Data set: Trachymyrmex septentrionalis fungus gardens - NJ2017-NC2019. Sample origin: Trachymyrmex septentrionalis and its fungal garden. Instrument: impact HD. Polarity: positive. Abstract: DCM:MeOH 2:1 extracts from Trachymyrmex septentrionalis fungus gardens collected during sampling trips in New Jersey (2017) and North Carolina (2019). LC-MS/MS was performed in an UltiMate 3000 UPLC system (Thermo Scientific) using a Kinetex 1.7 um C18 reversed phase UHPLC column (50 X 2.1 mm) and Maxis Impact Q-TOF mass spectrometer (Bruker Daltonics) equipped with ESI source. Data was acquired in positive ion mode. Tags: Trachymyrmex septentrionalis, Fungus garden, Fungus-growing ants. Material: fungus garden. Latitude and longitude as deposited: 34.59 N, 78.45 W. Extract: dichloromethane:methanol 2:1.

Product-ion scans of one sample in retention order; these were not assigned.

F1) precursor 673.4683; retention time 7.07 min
```
109.0736[11]
165.0701[8]
179.0477[12]
209.0975[9]
222.1020[8]
235.1150[57]
236.1171[7]
277.1296[14]
278.1294[7]
319.2142[10]
347.2093[28]
348.2171[10]
349.2268[25]
371.2119[8]
375.2424[16]
411.3591[7]
505.3492[7]
671.4879[100]
```

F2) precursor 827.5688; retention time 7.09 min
```
95.0554[2]
135.0949[2]
161.1095[2]
184.0563[2]
213.0970[2]
319.2134[5]
335.2072[2]
531.3251[10]
532.3269[5]
533.3346[3]
653.4795[5]
654.4803[3]
655.4825[2]
656.4869[2]
823.6099[2]
824.5733[6]
825.5784[11]
827.5693[100]
```

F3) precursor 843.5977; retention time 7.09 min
```
319.2114[6]
321.2313[3]
533.3433[5]
545.3405[18]
546.3466[5]
547.3604[5]
653.4744[4]
654.4868[3]
655.4926[4]
711.4485[2]
713.4666[4]
714.4736[2]
717.4531[3]
825.5873[3]
839.5630[2]
840.5858[9]
841.5831[100]
843.5945[78]
```

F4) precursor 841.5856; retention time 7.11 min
```
213.0949[2]
319.2146[6]
491.3758[2]
533.3390[2]
545.3447[20]
546.3499[5]
547.3541[4]
653.4753[7]
654.4775[2]
655.4909[3]
656.4984[2]
671.4871[2]
713.4532[2]
825.5944[2]
826.5847[2]
838.5898[2]
839.5629[12]
841.5837[100]
```

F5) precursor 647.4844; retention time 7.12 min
```
177.0322[6]
184.0541[5]
221.0994[5]
235.1157[6]
313.2608[4]
319.1403[5]
331.2168[10]
335.2121[14]
347.2113[6]
349.2258[5]
391.1991[4]
391.2385[5]
515.3315[19]
516.3326[6]
543.3693[6]
644.4624[4]
645.4698[26]
647.4855[100]
```

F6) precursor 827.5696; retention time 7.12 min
```
184.0541[2]
213.0928[3]
227.1136[4]
313.2630[3]
319.2137[5]
337.2611[2]
491.3391[2]
515.3300[4]
531.3298[17]
532.3360[5]
533.3415[5]
653.4719[7]
654.4780[4]
655.4882[3]
823.5752[3]
824.5821[5]
825.5836[17]
827.5697[100]
```

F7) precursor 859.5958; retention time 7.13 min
```
184.0560[3]
333.1990[2]
335.2100[5]
349.2209[2]
415.3144[2]
547.3591[8]
548.3619[2]
561.3402[7]
563.3518[4]
671.4867[4]
729.4517[2]
731.4724[2]
813.5784[3]
841.6046[2]
855.6175[2]
856.6018[10]
857.5817[30]
859.5944[100]
```

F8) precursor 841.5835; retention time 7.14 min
```
184.0520[2]
319.2133[6]
415.3129[2]
543.3278[1]
545.3428[9]
546.3552[4]
547.3518[4]
548.3558[2]
615.4874[1]
653.4792[4]
655.4847[2]
711.4434[4]
713.4572[2]
715.4796[2]
825.5967[1]
838.5669[2]
839.5778[13]
841.5829[100]
```

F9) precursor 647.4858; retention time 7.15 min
```
153.1033[3]
177.0351[4]
180.0844[4]
195.0812[3]
221.0981[3]
323.1901[3]
331.2169[7]
335.2084[12]
349.2232[6]
391.2408[6]
420.3036[4]
504.3624[4]
515.3356[15]
516.3300[3]
543.3629[3]
644.4945[6]
645.4726[21]
647.4858[100]
```

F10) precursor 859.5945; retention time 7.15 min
```
184.0527[3]
321.2309[3]
335.2141[4]
545.3350[3]
547.3641[8]
561.3387[9]
562.3394[3]
563.3486[2]
577.3334[2]
655.5038[2]
671.4862[5]
731.4709[3]
855.5868[2]
855.6400[3]
856.5979[8]
857.5772[26]
857.7288[3]
859.5936[100]
```

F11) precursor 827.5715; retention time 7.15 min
```
184.0543[7]
319.2146[7]
351.2061[3]
529.3474[3]
531.3335[12]
532.3305[3]
533.3290[5]
586.3668[4]
634.6069[3]
653.4816[6]
654.4771[4]
655.4935[7]
701.4585[6]
823.5867[3]
824.5357[4]
824.5859[6]
825.5862[44]
827.5714[100]
```

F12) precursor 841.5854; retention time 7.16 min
```
95.0572[1]
184.0546[1]
211.0770[3]
279.2182[2]
319.2189[4]
349.2194[2]
543.3347[1]
545.3411[20]
546.3470[4]
653.4761[8]
654.4835[3]
655.4899[3]
673.5030[2]
712.4483[2]
714.4576[1]
838.6014[3]
839.5679[8]
841.5837[100]
```

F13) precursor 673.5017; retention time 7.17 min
```
95.0556[3]
109.0748[3]
175.1301[2]
221.0959[3]
225.0927[2]
261.2069[2]
319.2125[10]
320.2208[3]
321.2258[4]
375.2438[6]
378.2925[2]
411.3589[3]
485.3278[3]
571.3621[4]
670.4838[3]
671.4873[7]
671.5510[3]
673.5009[100]
```

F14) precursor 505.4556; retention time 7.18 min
```
145.0775[6]
471.3560[4]
502.3582[4]
502.4365[10]
503.3607[6]
503.4025[17]
503.4423[45]
505.4568[100]
```

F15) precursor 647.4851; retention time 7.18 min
```
95.0574[3]
184.0542[5]
207.0808[3]
221.0973[3]
293.1980[3]
313.2626[3]
335.2072[11]
349.2222[3]
391.2070[5]
391.2400[9]
504.3628[9]
515.3473[3]
516.3323[3]
574.4279[3]
630.4907[3]
644.4681[7]
645.4706[33]
647.4873[100]
```

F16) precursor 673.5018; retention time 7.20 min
```
119.0598[4]
135.0957[2]
145.0777[2]
265.1268[2]
293.1202[3]
319.2146[8]
320.2197[2]
375.2488[6]
377.2590[3]
411.3539[2]
513.4344[2]
571.3569[5]
633.4803[2]
670.4662[2]
670.5345[2]
671.4853[7]
671.5756[2]
673.5018[100]
```

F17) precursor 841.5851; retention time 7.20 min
```
119.0599[2]
184.0534[4]
277.2024[4]
279.2183[3]
319.2141[6]
545.3399[11]
546.3593[5]
547.3556[5]
653.4772[5]
654.4728[4]
655.4971[3]
711.4434[3]
713.4592[2]
715.4769[4]
716.4810[2]
838.5981[5]
839.5662[11]
841.5848[100]
```

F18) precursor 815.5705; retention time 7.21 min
```
184.0542[6]
261.2062[2]
277.2057[2]
279.2172[5]
319.2129[3]
507.3645[2]
517.3427[3]
518.3165[2]
519.3242[9]
547.3622[3]
631.4927[2]
634.5740[12]
635.5789[4]
652.5842[3]
655.4902[5]
812.5890[4]
813.5904[18]
815.5692[100]
```

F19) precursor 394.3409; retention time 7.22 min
```
95.0557[1]
109.0769[1]
111.0869[1]
133.0742[1]
134.0723[15]
135.0763[1]
159.0959[1]
322.2413[2]
323.2524[3]
324.2511[1]
394.3403[100]
```

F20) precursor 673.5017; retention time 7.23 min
```
147.0954[4]
163.1281[5]
191.0818[4]
235.1139[3]
319.2160[8]
349.2281[5]
363.2045[3]
375.2450[5]
376.2477[4]
377.2619[3]
411.3569[3]
491.3688[3]
505.3712[3]
573.4962[6]
670.4742[3]
670.5587[3]
671.4818[13]
673.5020[100]
```

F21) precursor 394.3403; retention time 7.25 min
```
134.0724[12]
135.0761[1]
159.0947[1]
322.2459[2]
323.2502[3]
324.2545[1]
394.3403[100]
```

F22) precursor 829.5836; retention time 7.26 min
```
184.0540[3]
197.0629[1]
277.2049[1]
279.2195[1]
319.2156[4]
321.2269[1]
531.3271[7]
532.3302[3]
533.3439[10]
534.3460[2]
655.4880[6]
656.4928[3]
657.5191[1]
813.5787[1]
825.5730[1]
826.5889[5]
827.5853[10]
829.5859[100]
```

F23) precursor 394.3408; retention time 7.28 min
```
119.0592[1]
123.0899[1]
134.0722[13]
135.0760[2]
145.0768[1]
159.0951[1]
253.1616[1]
268.1696[1]
269.1755[1]
322.2470[2]
323.2494[2]
324.2552[1]
355.2412[1]
394.3397[100]
```

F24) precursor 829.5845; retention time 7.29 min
```
125.0701[1]
149.1084[1]
151.0897[1]
184.0534[1]
319.2149[5]
321.2321[2]
529.3312[1]
531.3283[5]
532.3276[2]
533.3444[7]
534.3456[2]
535.3529[1]
655.4946[5]
656.5024[2]
701.4677[1]
826.5844[3]
827.6014[9]
829.5829[100]
```

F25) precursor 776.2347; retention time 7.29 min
```
167.0342[10]
223.0476[28]
224.0485[9]
225.0269[13]
281.0387[16]
284.9977[26]
299.0503[44]
300.0501[13]
341.0107[10]
355.0613[100]
356.0619[32]
357.0616[21]
359.0197[44]
360.0206[14]
361.0183[10]
371.0935[26]
372.0952[13]
429.0851[27]
```

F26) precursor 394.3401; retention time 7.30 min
```
81.0383[1]
95.0542[1]
109.0726[1]
123.0916[1]
134.0724[15]
135.0861[1]
143.0621[1]
147.0953[1]
252.1586[1]
253.1459[1]
268.1731[1]
269.1755[1]
322.2442[3]
323.2520[3]
324.2559[2]
338.3672[1]
392.1909[1]
394.3395[100]
```

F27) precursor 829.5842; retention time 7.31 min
```
184.0528[2]
197.0611[1]
213.0948[2]
319.2142[2]
321.2279[2]
429.3262[1]
531.3328[4]
532.3279[1]
532.3684[1]
533.3442[8]
534.3424[2]
545.3145[1]
655.4933[6]
656.4955[3]
657.5029[1]
826.5926[2]
827.5902[10]
829.5854[100]
```

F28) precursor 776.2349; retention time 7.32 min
```
184.0545[17]
223.0473[26]
225.0325[12]
284.9987[42]
297.0692[14]
299.0498[35]
300.0488[13]
335.2118[19]
355.0623[100]
356.0623[31]
357.0595[21]
359.0220[40]
371.0938[31]
429.0876[20]
430.0829[12]
601.5165[15]
773.5503[35]
774.5667[26]
```

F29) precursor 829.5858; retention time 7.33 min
```
109.0722[1]
157.0665[1]
319.2118[4]
321.2285[3]
429.3193[2]
529.3495[1]
531.3287[5]
532.3364[2]
533.3406[5]
534.3428[2]
655.4924[6]
656.4962[3]
657.5081[3]
658.5107[2]
825.5777[1]
826.5958[3]
827.5988[21]
829.5856[100]
```

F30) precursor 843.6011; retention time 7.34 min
```
184.0512[1]
211.0790[1]
319.2143[4]
321.2427[1]
529.3504[1]
545.3403[7]
546.3533[2]
547.3572[7]
548.3665[3]
655.4917[5]
656.5014[2]
713.4570[4]
714.4648[3]
825.5901[2]
827.5996[1]
840.5826[2]
841.5872[14]
843.5996[100]
```
